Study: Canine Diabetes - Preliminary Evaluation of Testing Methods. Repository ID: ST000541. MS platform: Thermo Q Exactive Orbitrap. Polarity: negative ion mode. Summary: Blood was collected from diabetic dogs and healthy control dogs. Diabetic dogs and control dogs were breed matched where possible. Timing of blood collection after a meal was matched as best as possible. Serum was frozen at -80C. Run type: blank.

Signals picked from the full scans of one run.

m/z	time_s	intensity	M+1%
126.0671	938	4.5e4	-
141.0669	938	4.3e4	-
241.0843	938	3.0e4	-
243.0997	938	3.0e4	-
137.0550	938	2.9e4	-
252.1001	938	2.7e4	-
217.0839	938	2.7e4	-
122.0553	938	2.4e4	-
290.8537	938	2.3e4	-
128.0355	938	2.1e4	-
176.0827	938	2.1e4	-
144.0316	939	3.3e4	-
93.0203	939	3.2e4	-
114.0099	939	4.0e4	-
90.9812	939	2.9e4	-
150.9977	939	2.6e4	-
149.0547	939	2.4e4	-
840.5801	939	2.3e4	-
142.9820	939	2.3e4	-
184.0719	939	2.9e4	-
168.0312	939	3.1e4	-
117.0613	939	2.6e4	-
166.0407	939	2.2e4	-
194.0568	939	2.1e4	-
582.1407	939	3.7e4	-
206.9669	939	2.9e4	-
164.8389	939	2.6e4	-
839.5987	939	2.4e4	-
583.1396	939	2.4e4	-
165.9350	939	2.3e4	-
240.0597	940	8.2e4	-
223.0279	940	5.3e4	-
241.0562	940	4.7e4	-
581.1407	940	5.9e4	-
96.0327	941	3.0e4	-
106.0118	941	2.8e4	-
108.0333	941	2.1e4	-
98.0356	941	9.1e4	-
84.0086	941	5.8e4	-
155.0460	941	5.5e4	-
